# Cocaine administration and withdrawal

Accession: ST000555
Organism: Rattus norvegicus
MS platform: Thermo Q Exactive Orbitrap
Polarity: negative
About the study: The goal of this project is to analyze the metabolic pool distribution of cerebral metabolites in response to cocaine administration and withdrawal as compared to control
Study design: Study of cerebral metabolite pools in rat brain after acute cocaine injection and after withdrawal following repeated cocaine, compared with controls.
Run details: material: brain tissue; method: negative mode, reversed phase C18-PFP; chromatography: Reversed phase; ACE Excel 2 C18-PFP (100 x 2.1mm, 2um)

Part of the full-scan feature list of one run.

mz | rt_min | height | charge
956.9 | 5.24 | 2.2e4 | -
461.0 | 5.24 | 2.1e4 | -
515.1 | 5.24 | 2.0e4 | -
473.4 | 5.24 | 2.0e4 | -
129.0 | 5.24 | 1.8e4 | -
466.3 | 5.24 | 1.7e4 | -
652.5 | 5.24 | 1.7e4 | -
979.1 | 5.24 | 1.6e4 | -
968.1 | 5.24 | 1.6e4 | -
841.4 | 5.24 | 1.4e4 | -
599.2 | 5.24 | 1.3e4 | -
151.1 | 5.24 | 1.3e4 | -
435.1 | 5.24 | 1.3e4 | -
831.4 | 5.24 | 1.1e4 | -
912.9 | 5.24 | 1.1e4 | -
944.4 | 5.24 | 1.1e4 | -
167.0 | 5.24 | 1.1e4 | -
431.2 | 5.24 | 1.1e4 | -
911.3 | 5.24 | 9.4e3 | -
179.0 | 5.24 | 9.3e3 | -
628.2 | 5.24 | 9.2e3 | -
497.4 | 5.24 | 8.6e3 | -
181.1 | 5.24 | 8.6e3 | -
649.7 | 5.24 | 7.6e3 | -
996.0 | 5.24 | 6.8e3 | -
462.2 | 5.24 | 2.7e4 | -
357.9 | 5.24 | 2.4e4 | -
901.2 | 5.24 | 2.3e4 | -
115.1 | 5.24 | 2.1e4 | -
295.9 | 5.24 | 2.0e4 | -
457.3 | 5.24 | 1.9e4 | -
979.9 | 5.24 | 1.8e4 | -
334.4 | 5.24 | 1.8e4 | -
836.4 | 5.24 | 1.8e4 | -
471.1 | 5.24 | 1.7e4 | -
912.2 | 5.24 | 1.5e4 | -
832.8 | 5.24 | 1.4e4 | -
870.1 | 5.24 | 1.3e4 | -
556.7 | 5.24 | 1.2e4 | -
538.7 | 5.24 | 1.1e4 | -
